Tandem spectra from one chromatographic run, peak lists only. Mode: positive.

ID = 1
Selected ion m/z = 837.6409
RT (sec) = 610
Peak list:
(86.095, 29) | (146.980, 79) | (184.072, 1000) | (185.080, 42) | (650.519, 75) | (651.528, 46) | (652.600, 32) | (774.513, 70) | (775.515, 71) | (776.528, 57) |
(776.589, 68) | (777.597, 30) | (782.571, 141) | (783.564, 55) | (833.585, 89) | (834.596, 116) | (835.602, 51) | (835.660, 75)

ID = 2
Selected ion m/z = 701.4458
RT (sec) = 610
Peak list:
(132.995, 542) | (137.059, 617) | (184.071, 941) | (207.182, 475) | (355.076, 1000)

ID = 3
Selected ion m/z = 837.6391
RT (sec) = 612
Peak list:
(146.981, 67) | (184.072, 1000) | (185.074, 43) | (628.535, 31) | (650.518, 51) | (651.538, 35) | (652.601, 30) | (723.492, 37) | (774.514, 76) | (775.525, 71) |
(776.597, 56) | (777.598, 29) | (782.564, 147) | (783.572, 78) | (833.587, 122) | (834.591, 173) | (835.597, 80) | (835.675, 62)

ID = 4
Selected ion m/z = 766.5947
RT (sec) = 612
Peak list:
(86.095, 41) | (146.982, 27) | (184.073, 1000) | (185.076, 169) | (186.077, 132) | (707.504, 54) | (708.493, 29) | (762.600, 47) | (763.552, 27) | (763.593, 70) |
(764.599, 41)

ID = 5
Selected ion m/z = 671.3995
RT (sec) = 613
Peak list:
(277.173, 712) | (311.146, 701) | (338.344, 1000) | (439.226, 667) | (669.347, 850)

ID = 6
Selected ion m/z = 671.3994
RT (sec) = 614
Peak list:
(123.044, 1000)

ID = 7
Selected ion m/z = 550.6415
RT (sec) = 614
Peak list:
(179.065, 980) | (293.100, 600) | (293.168, 710) | (309.164, 660) | (390.240, 650) | (391.264, 670) | (547.366, 1000)

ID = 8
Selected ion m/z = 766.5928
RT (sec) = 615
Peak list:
(86.096, 25) | (109.100, 26) | (124.997, 39) | (146.983, 26) | (184.072, 1000) | (185.075, 234) | (186.077, 85) | (707.504, 47) | (710.529, 20) | (762.601, 59) |
(763.595, 109)

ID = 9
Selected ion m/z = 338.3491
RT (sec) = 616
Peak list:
(69.069, 510) | (71.084, 206) | (79.054, 252) | (81.068, 305) | (83.085, 1000) | (93.069, 333) | (95.085, 449) | (97.064, 247) | (97.099, 620) | (100.074, 326) |
(107.083, 270) | (109.099, 303) | (111.079, 374) | (114.089, 203) | (121.101, 203) | (128.106, 179) | (135.116, 215) | (163.145, 181)

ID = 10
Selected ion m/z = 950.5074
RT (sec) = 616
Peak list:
(395.895, 55) | (723.494, 273) | (782.568, 1000) | (783.575, 490) | (784.172, 52) | (784.591, 140) | (808.581, 107) | (832.597, 87)

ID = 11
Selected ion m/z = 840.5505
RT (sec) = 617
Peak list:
(86.093, 51) | (104.105, 35) | (146.980, 41) | (184.072, 1000) | (185.077, 40) | (186.078, 43) | (599.491, 41) | (654.632, 48) | (723.502, 66) | (724.492, 60) |
(777.596, 53) | (778.571, 39) | (782.567, 242) | (783.584, 167) | (836.624, 209) | (837.610, 160) | (837.673, 58) | (838.624, 115)

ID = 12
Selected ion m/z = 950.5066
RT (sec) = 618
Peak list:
(723.511, 124) | (724.505, 99) | (782.571, 1000) | (783.572, 464) | (784.570, 78) | (786.606, 48) | (832.582, 59) | (833.580, 62) | (834.602, 64)

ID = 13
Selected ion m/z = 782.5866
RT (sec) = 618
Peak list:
(86.096, 43) | (146.981, 245) | (184.072, 1000) | (185.073, 42) | (361.268, 26) | (467.255, 22) | (577.516, 109) | (578.528, 23) | (599.500, 198) | (600.503, 110) |
(723.497, 286) | (724.497, 102) | (725.500, 30)

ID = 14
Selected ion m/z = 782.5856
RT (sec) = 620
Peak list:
(86.095, 64) | (146.981, 222) | (184.072, 1000) | (185.074, 22) | (577.515, 69) | (578.517, 44) | (599.503, 190) | (600.504, 96) | (601.513, 22) | (723.492, 247) |
(724.497, 125) | (725.499, 25)

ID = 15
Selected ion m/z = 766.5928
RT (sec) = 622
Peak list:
(99.080, 27) | (146.978, 45) | (184.072, 1000) | (185.075, 146) | (186.076, 101) | (211.091, 23) | (237.103, 24) | (275.118, 21) | (707.503, 64) | (762.592, 45) |
(763.591, 28) | (764.602, 22)

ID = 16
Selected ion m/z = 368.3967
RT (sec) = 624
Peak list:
(74.061, 626) | (88.074, 916) | (95.084, 335) | (96.086, 374) | (102.090, 1000) | (116.106, 810) | (123.044, 464) | (223.095, 866) | (284.297, 475) | (293.132, 352)

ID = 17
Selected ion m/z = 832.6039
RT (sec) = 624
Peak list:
(86.096, 48) | (146.979, 152) | (184.072, 1000) | (185.075, 47) | (237.114, 57) | (489.226, 59) | (649.515, 163) | (650.517, 163) | (651.531, 61) | (652.598, 86) |
(773.510, 259) | (774.509, 152) | (775.536, 138) | (776.526, 44) | (776.594, 98) | (777.612, 52) | (778.590, 44) | (829.036, 47)

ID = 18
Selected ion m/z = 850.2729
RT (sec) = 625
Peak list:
(184.072, 58) | (223.063, 171) | (281.050, 123) | (297.079, 133) | (299.060, 189) | (300.061, 60) | (341.018, 129) | (355.069, 1000) | (356.069, 360) | (357.068, 203) |
(359.029, 178) | (371.100, 490) | (372.099, 165) | (373.096, 106) | (429.087, 268) | (430.087, 133) | (431.089, 97) | (445.117, 175)

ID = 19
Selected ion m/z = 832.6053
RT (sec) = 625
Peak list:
(86.096, 82) | (146.980, 214) | (184.072, 1000) | (185.076, 36) | (365.045, 37) | (386.905, 37) | (627.537, 38) | (649.517, 231) | (650.518, 170) | (651.528, 76) |
(652.529, 41) | (652.587, 43) | (653.548, 53) | (773.514, 327) | (774.513, 125) | (775.527, 107) | (776.525, 66) | (776.604, 87)

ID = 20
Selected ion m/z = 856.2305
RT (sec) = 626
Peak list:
(184.073, 187) | (223.062, 334) | (299.063, 232) | (355.068, 563) | (356.068, 1000) | (357.069, 934) | (358.069, 356) | (359.024, 210) | (359.066, 192) | (371.096, 505) |
(372.103, 369) | (373.101, 802) | (374.105, 189) | (429.085, 223) | (430.096, 185) | (431.085, 357) | (445.113, 194) | (447.116, 294)

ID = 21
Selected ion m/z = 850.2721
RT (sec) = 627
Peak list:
(184.073, 149) | (223.064, 267) | (281.049, 203) | (297.081, 231) | (299.060, 358) | (355.069, 1000) | (356.069, 512) | (357.069, 401) | (359.029, 260) | (371.100, 845) |
(372.100, 364) | (373.096, 309) | (429.090, 365) | (430.086, 185) | (445.119, 223) | (446.121, 204) | (782.575, 268) | (783.572, 182)

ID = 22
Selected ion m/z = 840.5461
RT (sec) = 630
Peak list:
(86.095, 90) | (146.981, 59) | (184.072, 1000) | (185.076, 126) | (186.074, 75) | (253.104, 44) | (577.515, 54) | (599.493, 42) | (723.485, 59) | (724.485, 44) |
(724.526, 47) | (779.605, 60) | (782.568, 217) | (783.577, 203) | (836.616, 134) | (837.618, 138) | (838.677, 47) | (840.554, 53)

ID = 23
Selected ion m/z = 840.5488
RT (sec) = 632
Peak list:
(184.071, 1000) | (185.074, 123) | (385.185, 66) | (425.217, 52) | (448.971, 56) | (723.497, 81) | (724.489, 64) | (777.609, 62) | (782.570, 446) | (783.572, 205) |
(836.613, 135) | (837.627, 147) | (838.628, 130) | (840.543, 73)

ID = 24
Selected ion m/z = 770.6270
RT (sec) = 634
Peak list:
(184.073, 1000) | (185.082, 103) | (186.070, 60) | (235.127, 56) | (355.065, 47) | (437.220, 62) | (708.508, 54) | (768.593, 55) | (770.622, 135)

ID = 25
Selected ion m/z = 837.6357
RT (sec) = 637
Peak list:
(86.096, 79) | (146.987, 51) | (184.072, 1000) | (577.517, 61) | (650.516, 140) | (651.514, 99) | (652.599, 51) | (723.496, 68) | (774.525, 92) | (775.513, 71) |
(776.523, 49) | (776.607, 93) | (777.606, 68) | (782.576, 327) | (783.573, 76) | (833.586, 139) | (834.589, 249) | (835.605, 195)

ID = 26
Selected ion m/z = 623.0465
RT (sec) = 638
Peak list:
(197.076, 56) | (209.078, 47) | (210.077, 47) | (289.941, 51) | (331.952, 83) | (333.952, 47) | (351.960, 94) | (393.971, 146) | (401.191, 49) | (413.977, 168) |
(455.988, 127) | (457.991, 54) | (475.997, 244) | (477.991, 416) | (540.007, 1000) | (541.005, 196) | (558.012, 272) | (602.025, 48)

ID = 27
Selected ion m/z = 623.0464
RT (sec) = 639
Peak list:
(269.937, 58) | (309.124, 53) | (331.960, 97) | (333.952, 84) | (393.972, 293) | (411.989, 55) | (413.975, 139) | (415.980, 150) | (416.955, 57) | (455.987, 291) |
(457.984, 66) | (475.993, 274) | (477.986, 334) | (478.989, 67) | (540.007, 1000) | (541.006, 75) | (542.009, 56) | (558.015, 396)

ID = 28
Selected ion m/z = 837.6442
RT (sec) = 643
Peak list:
(146.982, 103) | (184.073, 1000) | (513.271, 60) | (650.529, 84) | (651.529, 102) | (652.521, 87) | (681.322, 60) | (723.477, 73) | (774.508, 125) | (775.512, 152) |
(776.523, 66) | (776.601, 97) | (782.560, 323) | (783.563, 97) | (833.596, 174) | (834.596, 331) | (835.597, 120) | (835.659, 112)

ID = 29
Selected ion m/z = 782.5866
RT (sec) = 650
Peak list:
(86.096, 174) | (146.980, 1000) | (184.072, 922) | (185.077, 79) | (425.211, 40) | (467.255, 45) | (577.520, 243) | (578.527, 116) | (597.489, 45) | (598.496, 45) |
(599.503, 720) | (600.509, 157) | (601.508, 53) | (607.398, 37) | (722.547, 80) | (723.497, 771) | (724.501, 256) | (725.502, 47)

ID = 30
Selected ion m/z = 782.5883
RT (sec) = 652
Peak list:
(86.095, 209) | (146.981, 955) | (184.072, 1000) | (325.168, 51) | (441.225, 42) | (467.267, 58) | (478.332, 36) | (495.286, 35) | (576.894, 41) | (577.522, 284) |
(597.488, 60) | (599.501, 629) | (600.504, 173) | (601.496, 56) | (723.492, 818) | (724.497, 244) | (725.478, 87) | (779.420, 52)

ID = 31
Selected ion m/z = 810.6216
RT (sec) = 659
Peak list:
(86.095, 37) | (146.980, 68) | (184.073, 1000) | (185.078, 55) | (603.534, 30) | (625.520, 43) | (627.530, 22) | (748.561, 24) | (749.501, 57) | (750.485, 23) |
(750.526, 26) | (750.575, 26) | (808.576, 100)

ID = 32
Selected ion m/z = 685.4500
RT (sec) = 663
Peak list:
(80.948, 424) | (123.040, 432) | (179.063, 475) | (216.915, 417) | (231.090, 453) | (249.100, 417) | (251.126, 561) | (329.170, 662) | (419.344, 410) | (683.629, 1000)

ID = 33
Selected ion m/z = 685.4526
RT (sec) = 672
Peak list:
(80.947, 638) | (181.086, 630) | (209.074, 848) | (225.892, 413) | (237.107, 812) | (268.118, 565) | (683.350, 1000) | (683.588, 428) | (683.633, 565)

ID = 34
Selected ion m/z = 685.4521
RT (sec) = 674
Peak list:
(123.042, 1000)

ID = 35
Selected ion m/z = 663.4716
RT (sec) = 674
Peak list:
(147.120, 46) | (158.961, 52) | (199.005, 52) | (237.113, 49) | (439.202, 351) | (440.209, 90) | (441.222, 47) | (495.263, 1000) | (496.267, 459) | (497.278, 52) |
(551.332, 846) | (552.335, 346) | (553.338, 55) | (607.395, 601) | (608.396, 307) | (609.395, 105) | (661.387, 54) | (661.490, 54)

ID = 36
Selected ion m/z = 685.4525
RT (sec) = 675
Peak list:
(685.437, 1000)

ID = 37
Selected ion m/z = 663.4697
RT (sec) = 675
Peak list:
(82.945, 32) | (137.055, 29) | (383.145, 70) | (437.214, 29) | (439.202, 203) | (440.207, 45) | (495.265, 855) | (496.268, 349) | (497.279, 42) | (551.327, 1000) |
(552.332, 230) | (553.334, 83) | (607.393, 413) | (608.395, 243) | (609.402, 29) | (661.342, 25) | (661.456, 26) | (663.460, 169)

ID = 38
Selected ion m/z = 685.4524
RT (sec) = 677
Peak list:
(685.436, 1000)

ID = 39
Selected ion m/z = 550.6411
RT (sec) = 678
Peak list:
(80.948, 1000) | (137.099, 326) | (221.117, 446) | (237.113, 331) | (249.105, 343) | (281.137, 331) | (295.108, 372) | (337.159, 526) | (351.173, 474) | (383.000, 349) |
(495.258, 331)

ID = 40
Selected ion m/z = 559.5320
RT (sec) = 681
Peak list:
(123.042, 1000) | (557.438, 915)

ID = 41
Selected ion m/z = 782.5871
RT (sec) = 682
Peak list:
(86.096, 234) | (104.009, 76) | (124.084, 157) | (137.058, 75) | (146.980, 1000) | (147.982, 78) | (184.071, 575) | (251.129, 83) | (467.248, 89) | (577.518, 341) |
(578.519, 139) | (599.500, 875) | (600.507, 282) | (601.504, 135) | (607.375, 82) | (723.493, 797) | (724.497, 428) | (725.504, 73)

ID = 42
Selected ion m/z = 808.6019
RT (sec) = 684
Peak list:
(146.979, 91) | (184.073, 1000) | (226.947, 56) | (383.191, 58) | (439.240, 42) | (626.521, 55) | (749.497, 75)

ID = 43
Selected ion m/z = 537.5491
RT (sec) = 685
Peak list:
(80.948, 25) | (140.904, 26) | (175.811, 22) | (281.296, 229) | (282.278, 1000) | (283.283, 221) | (284.279, 46) | (299.306, 171) | (300.312, 41) | (351.179, 48) |
(365.154, 27) | (393.195, 29) | (423.194, 21) | (535.239, 26) | (535.319, 22)

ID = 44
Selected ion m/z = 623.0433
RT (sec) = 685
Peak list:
(249.108, 106) | (295.149, 133) | (331.959, 177) | (353.151, 119) | (359.170, 126) | (369.191, 115) | (393.972, 188) | (416.944, 146) | (455.971, 126) | (476.002, 172) |
(477.988, 323) | (527.462, 128) | (540.005, 1000) | (541.006, 239) | (557.998, 126) | (602.025, 182) | (621.421, 166)

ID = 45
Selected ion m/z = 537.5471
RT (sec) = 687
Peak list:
(80.948, 26) | (197.082, 32) | (217.088, 35) | (281.098, 36) | (281.291, 99) | (282.279, 1000) | (283.280, 146) | (299.306, 170) | (300.306, 42) | (308.154, 31) |
(351.218, 28)

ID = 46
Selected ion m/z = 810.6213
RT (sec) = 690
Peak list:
(146.978, 113) | (184.071, 1000) | (185.079, 75) | (209.081, 42) | (284.932, 39) | (603.525, 39) | (625.512, 112) | (740.973, 39) | (749.513, 114) | (756.552, 40) |
(808.577, 252)

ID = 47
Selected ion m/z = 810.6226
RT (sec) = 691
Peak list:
(80.948, 53) | (87.100, 56) | (146.979, 113) | (184.072, 1000) | (185.077, 82) | (226.944, 57) | (259.101, 45) | (269.141, 61) | (625.507, 73) | (749.497, 128) |
(750.513, 53) | (808.583, 275)

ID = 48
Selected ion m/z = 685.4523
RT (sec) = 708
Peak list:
(137.055, 592) | (181.080, 633) | (271.115, 796) | (283.107, 674) | (295.159, 633) | (307.150, 694) | (346.151, 582) | (381.185, 1000) | (557.294, 734)

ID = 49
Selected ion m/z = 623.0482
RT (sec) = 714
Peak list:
(80.947, 356) | (123.040, 214) | (197.083, 278) | (267.122, 193) | (291.155, 260) | (335.216, 242) | (353.153, 227) | (393.972, 266) | (475.990, 302) | (477.985, 278) |
(538.841, 220) | (540.005, 1000) | (558.006, 571) | (621.356, 230) | (621.414, 242)

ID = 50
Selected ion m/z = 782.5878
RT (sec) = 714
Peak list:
(86.095, 217) | (146.981, 815) | (184.072, 608) | (265.246, 93) | (441.223, 80) | (467.251, 129) | (493.281, 94) | (504.343, 75) | (577.522, 378) | (599.500, 1000) |
(600.501, 379) | (601.507, 88) | (628.972, 93) | (723.491, 799) | (724.503, 410) | (725.521, 103) | (780.467, 85) | (780.554, 100)

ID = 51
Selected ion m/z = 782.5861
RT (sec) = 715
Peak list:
(86.095, 176) | (124.087, 91) | (146.980, 1000) | (147.984, 73) | (164.990, 69) | (184.071, 449) | (323.181, 63) | (467.255, 119) | (468.273, 60) | (577.521, 308) |
(578.517, 157) | (599.501, 810) | (600.504, 244) | (601.505, 85) | (601.540, 75) | (723.492, 751) | (724.494, 432) | (725.517, 88)

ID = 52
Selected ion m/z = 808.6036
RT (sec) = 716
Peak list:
(146.980, 42) | (184.072, 1000) | (216.918, 40) | (307.136, 50) | (325.127, 67) | (351.177, 44) | (422.244, 38) | (603.548, 62) | (626.536, 53) | (749.508, 214) |
(750.512, 117)

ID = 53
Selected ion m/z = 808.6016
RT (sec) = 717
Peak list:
(86.094, 104) | (146.977, 117) | (184.071, 1000) | (388.166, 54) | (625.524, 135) | (626.511, 61) | (749.499, 81) | (750.510, 102)

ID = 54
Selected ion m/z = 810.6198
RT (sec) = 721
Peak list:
(146.980, 66) | (184.072, 1000) | (185.077, 45) | (186.078, 24) | (603.540, 52) | (625.520, 54) | (749.519, 57) | (750.511, 36) | (750.573, 28) | (808.579, 101)

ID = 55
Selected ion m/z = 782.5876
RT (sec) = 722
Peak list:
(86.095, 132) | (124.088, 57) | (146.980, 910) | (184.072, 914) | (185.074, 70) | (216.923, 68) | (361.275, 40) | (467.251, 62) | (577.519, 404) | (578.522, 204) |
(598.490, 51) | (598.551, 53) | (599.501, 835) | (600.502, 358) | (601.508, 74) | (723.496, 1000) | (724.494, 373) | (725.505, 167)

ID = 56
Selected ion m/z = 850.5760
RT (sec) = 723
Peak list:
(146.982, 43) | (184.070, 106) | (373.107, 44) | (519.278, 37) | (599.501, 168) | (723.498, 192) | (724.498, 83) | (724.553, 35) | (781.557, 38) | (782.566, 1000) |
(783.572, 452) | (784.573, 69) | (785.593, 40) | (785.634, 40) | (792.576, 57)

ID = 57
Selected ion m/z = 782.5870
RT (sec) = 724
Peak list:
(86.095, 133) | (146.981, 718) | (164.992, 57) | (184.072, 1000) | (185.074, 38) | (226.951, 51) | (577.518, 280) | (578.522, 123) | (579.529, 39) | (598.561, 37) |
(599.501, 566) | (600.505, 213) | (601.513, 33) | (722.554, 42) | (723.494, 548) | (724.498, 309) | (725.502, 93) | (780.540, 29)

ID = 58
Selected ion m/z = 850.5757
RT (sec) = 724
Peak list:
(86.095, 76) | (146.982, 36) | (184.073, 124) | (206.896, 38) | (216.922, 50) | (226.953, 49) | (362.921, 46) | (471.236, 40) | (593.091, 40) | (599.503, 128) |
(722.565, 54) | (723.497, 274) | (724.499, 124) | (782.565, 1000) | (783.570, 497) | (784.583, 143) | (850.570, 51)

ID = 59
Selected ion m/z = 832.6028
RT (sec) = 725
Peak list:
(86.095, 462) | (146.980, 541) | (184.071, 1000) | (216.921, 123) | (649.518, 683) | (650.522, 583) | (650.584, 130) | (651.530, 494) | (652.536, 131) | (652.600, 314) |
(773.511, 846) | (774.517, 377) | (774.576, 136) | (775.525, 313) | (776.534, 204) | (776.598, 825) | (777.597, 186) | (778.618, 140)

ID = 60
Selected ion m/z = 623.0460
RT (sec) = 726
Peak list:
(80.947, 66) | (216.922, 116) | (223.100, 61) | (287.945, 55) | (295.162, 53) | (311.010, 64) | (331.952, 89) | (349.968, 105) | (393.964, 79) | (415.974, 117) |
(455.986, 247) | (475.999, 164) | (477.992, 261) | (501.191, 53) | (540.007, 1000) | (541.002, 123) | (558.018, 202)

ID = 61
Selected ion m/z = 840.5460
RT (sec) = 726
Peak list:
(86.099, 97) | (146.981, 158) | (184.072, 1000) | (185.076, 82) | (226.949, 68) | (599.498, 71) | (653.602, 112) | (654.610, 111) | (723.492, 101) | (777.599, 165) |
(778.609, 219) | (779.612, 115) | (782.566, 399) | (783.573, 184) | (784.574, 70) | (836.681, 198) | (837.674, 220) | (838.685, 128)

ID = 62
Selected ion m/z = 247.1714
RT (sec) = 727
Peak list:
(66.033, 41) | (83.060, 87) | (107.059, 125) | (124.086, 1000) | (125.085, 33) | (148.086, 170) | (165.113, 52)

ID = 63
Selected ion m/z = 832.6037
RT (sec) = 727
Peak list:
(86.096, 213) | (146.980, 466) | (184.073, 1000) | (627.531, 123) | (649.515, 833) | (650.523, 319) | (650.587, 154) | (651.537, 303) | (652.536, 121) | (652.600, 651) |
(653.607, 200) | (773.512, 665) | (774.518, 454) | (775.521, 382) | (776.536, 126) | (776.595, 913) | (777.598, 250) | (778.598, 134)

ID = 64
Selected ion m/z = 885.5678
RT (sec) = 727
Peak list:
(226.949, 33) | (283.018, 1000) | (284.022, 81) | (603.534, 91) | (604.538, 44) | (605.549, 38) | (625.519, 49) | (626.512, 24) | (627.535, 105) | (628.527, 30) |
(629.537, 23) | (881.519, 21) | (882.508, 24)

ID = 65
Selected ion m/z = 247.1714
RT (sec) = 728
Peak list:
(66.034, 31) | (83.060, 80) | (107.059, 117) | (124.086, 1000) | (125.089, 76) | (148.085, 168) | (165.112, 51)

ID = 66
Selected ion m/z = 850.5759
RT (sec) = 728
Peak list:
(146.982, 48) | (184.070, 33) | (226.950, 83) | (243.947, 21) | (362.925, 24) | (378.908, 23) | (430.913, 28) | (599.498, 72) | (600.503, 55) | (722.566, 24) |
(723.496, 218) | (724.501, 78) | (725.515, 21) | (780.553, 30) | (781.627, 59) | (782.569, 1000) | (783.573, 378) | (784.583, 115)

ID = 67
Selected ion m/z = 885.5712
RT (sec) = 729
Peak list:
(158.966, 73) | (226.949, 244) | (283.017, 1000) | (284.019, 84) | (305.984, 54) | (352.900, 49) | (362.925, 55) | (430.916, 67) | (498.918, 47) | (603.535, 140) |
(604.539, 65) | (625.503, 46) | (627.536, 107) | (628.530, 65) | (782.579, 128) | (783.568, 45) | (821.672, 59) | (883.512, 47)

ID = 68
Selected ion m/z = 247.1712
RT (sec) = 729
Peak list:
(66.033, 38) | (83.059, 67) | (107.059, 101) | (124.085, 1000) | (125.088, 53) | (148.085, 166) | (165.112, 40)

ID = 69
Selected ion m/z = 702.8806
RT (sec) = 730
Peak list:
(90.975, 70) | (158.962, 205) | (184.067, 77) | (216.920, 49) | (226.950, 1000) | (227.958, 49) | (362.926, 168) | (420.884, 61) | (430.916, 68)

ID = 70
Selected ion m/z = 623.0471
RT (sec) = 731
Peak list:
(248.976, 56) | (289.942, 96) | (290.927, 93) | (331.951, 68) | (351.963, 90) | (393.973, 177) | (413.975, 50) | (415.977, 88) | (455.985, 166) | (457.984, 59) |
(475.994, 142) | (477.989, 226) | (478.991, 49) | (540.005, 1000) | (541.006, 127) | (558.012, 265) | (602.024, 70)

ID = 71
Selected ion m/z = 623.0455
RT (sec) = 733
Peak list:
(214.916, 118) | (289.943, 51) | (393.966, 126) | (413.971, 119) | (415.970, 104) | (416.958, 58) | (455.995, 161) | (457.980, 59) | (475.992, 152) | (477.986, 238) |
(540.004, 1000) | (541.010, 73) | (558.014, 268) | (559.027, 62)

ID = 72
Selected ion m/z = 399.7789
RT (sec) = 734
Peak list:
(86.096, 149) | (130.950, 54) | (162.948, 49) | (188.916, 156) | (192.907, 56) | (214.917, 214) | (230.890, 50) | (232.927, 125) | (250.935, 83) | (295.193, 85) |
(296.203, 70) | (321.209, 620) | (322.208, 121) | (331.214, 59) | (336.886, 54) | (339.222, 1000) | (340.229, 180) | (357.231, 112)

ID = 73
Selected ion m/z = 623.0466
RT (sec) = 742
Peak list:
(289.945, 47) | (329.956, 48) | (331.951, 113) | (393.971, 176) | (413.977, 91) | (415.970, 80) | (455.986, 135) | (475.992, 190) | (477.988, 392) | (540.005, 1000) |
(541.007, 133) | (558.017, 329)

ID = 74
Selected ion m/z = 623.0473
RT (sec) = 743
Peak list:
(331.953, 80) | (333.945, 51) | (351.961, 54) | (353.954, 70) | (393.971, 232) | (413.975, 126) | (415.971, 126) | (455.990, 115) | (457.979, 69) | (475.991, 252) |
(477.986, 377) | (478.982, 61) | (540.006, 1000) | (541.008, 160) | (558.015, 331)

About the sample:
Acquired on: maXis
Sample: run type: blank
Dataset: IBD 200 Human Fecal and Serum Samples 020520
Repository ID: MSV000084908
